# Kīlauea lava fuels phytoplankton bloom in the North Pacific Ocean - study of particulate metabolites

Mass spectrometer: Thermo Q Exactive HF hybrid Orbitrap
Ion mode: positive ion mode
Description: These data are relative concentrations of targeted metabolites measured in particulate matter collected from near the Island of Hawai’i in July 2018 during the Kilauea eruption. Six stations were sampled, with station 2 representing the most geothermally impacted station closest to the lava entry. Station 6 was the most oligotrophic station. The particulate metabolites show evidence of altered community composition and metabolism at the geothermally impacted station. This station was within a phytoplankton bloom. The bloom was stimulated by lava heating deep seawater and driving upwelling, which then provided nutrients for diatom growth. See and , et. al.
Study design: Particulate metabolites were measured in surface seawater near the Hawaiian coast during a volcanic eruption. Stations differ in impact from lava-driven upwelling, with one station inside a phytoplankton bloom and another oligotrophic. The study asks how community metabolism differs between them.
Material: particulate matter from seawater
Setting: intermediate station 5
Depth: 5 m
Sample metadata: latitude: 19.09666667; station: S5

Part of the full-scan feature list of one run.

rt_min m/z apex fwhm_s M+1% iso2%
13.12 211.984 1.4e5 436 - -
13.15 102.027 4.0e4 4 - -
13.16 209.987 2.2e5 444 - -
13.16 199.014 1.6e5 434 - -
13.19 111.021 4.1e5 5 - -
13.19 188.563 7.4e4 8 - -
13.19 111.538 3.2e4 8 - -
13.20 102.092 9.7e4 10 - -
13.20 102.042 3.6e4 2 - -
13.21 111.021 4.0e5 4 - -
13.21 111.021 3.7e5 1 - -
13.22 222.622 4.5e4 13 - -
13.24 122.556 3.9e4 9 - -
13.25 144.995 5.2e4 5 - -
13.26 103.956 2.4e5 20 - -
13.26 205.017 2.1e5 248 - -
13.26 156.991 1.5e5 41 - -
13.26 124.041 8.3e4 16 - -
13.28 181.014 1.0e5 488 - -
13.28 131.534 3.9e5 265 - -
13.28 131.035 3.7e4 8 - -
13.29 111.021 4.6e5 2 - -
13.29 132.531 1.6e5 338 - -
13.29 215.983 7.8e4 254 - -
13.29 111.538 3.3e4 18 - -
13.29 172.956 4.2e5 33 - -
13.29 207.018 4.7e4 144 - -
13.30 111.021 2.8e5 1 - -
13.33 111.021 3.4e5 2 - -
13.33 102.027 4.3e4 4 - -
13.33 214.943 3.6e5 400 - -
13.34 144.994 4.7e4 2 - -
13.34 102.041 4.5e4 12 - -
13.34 105.045 1.2e5 112 - -
13.35 188.564 6.9e4 41 - -
13.36 111.021 3.7e5 5 - -
13.37 111.522 4.9e4 18 - -
13.38 197.020 3.3e4 4 - -
13.39 131.035 4.4e4 7 - -
13.41 91.030 1.3e5 3 - -
13.42 197.020 3.3e4 4 - -
13.42 144.995 4.6e4 5 - -
13.45 111.021 3.6e5 6 - -
13.46 103.956 2.3e5 5 - -
13.46 124.041 8.7e4 5 - -
13.46 222.624 3.8e4 2 - -
13.47 91.030 1.4e5 3 - -
13.47 144.971 4.9e4 3 - -
13.47 102.027 4.1e4 2 - -
13.48 111.021 3.7e5 3 - -
13.51 419.316 4.3e4 10 - -
13.51 102.043 3.5e4 8 - -
13.53 197.020 3.6e4 5 - -
13.54 111.021 3.7e5 4 - -
13.54 144.996 3.5e4 4 - -
13.55 103.956 2.4e5 18 - -
13.55 222.624 4.2e4 7 - -
13.56 144.971 5.7e4 4 - -
13.56 102.028 4.8e4 4 - -
13.56 122.539 3.9e4 7 - -
13.56 111.522 4.1e4 5 - -
13.63 111.021 3.6e5 2 - -
13.63 132.035 4.5e4 45 - -
13.63 218.157 3.2e4 18 - -
13.64 111.021 3.8e5 6 - -
13.65 144.994 5.4e4 6 - -
13.65 102.041 4.8e4 7 - -
13.65 260.001 1.2e5 2 - -
13.65 111.092 7.9e4 1 - -
13.65 146.519 4.1e4 2 - -
13.68 231.875 2.0e5 346 - -
13.69 105.045 1.1e5 14 - -
13.70 224.971 4.7e4 185 - -
13.72 144.971 5.4e4 5 - -
13.72 102.028 4.2e4 6 - -
13.72 122.539 3.7e4 5 - -
13.72 102.042 3.3e4 10 - -
13.72 131.035 3.5e4 21 - -
13.74 222.624 3.9e4 6 - -
13.75 293.827 6.4e4 167 - -
13.75 111.522 3.5e4 9 - -
13.75 197.020 3.4e4 7 - -
13.75 144.995 3.9e4 13 - -
13.76 222.623 4.2e4 10 - -
13.78 111.522 3.7e4 6 - -
13.79 91.030 1.3e5 3 - -
13.80 477.293 1.1e5 2 28 -
13.80 494.320 8.6e4 3 33 -
13.80 144.996 3.7e4 11 - -
13.82 102.027 3.5e4 5 - -
13.83 144.971 4.5e4 3 - -
13.84 111.021 3.4e5 3 - -
13.85 91.030 1.4e5 3 - -
13.85 222.624 3.8e4 7 - -
13.85 102.042 3.3e4 7 - -
13.88 91.030 1.2e5 1 - -
13.88 103.956 2.4e5 7 - -
13.88 156.991 9.8e4 22 - -
13.89 531.408 8.5e4 3 31 -
13.92 91.030 1.3e5 5 - -
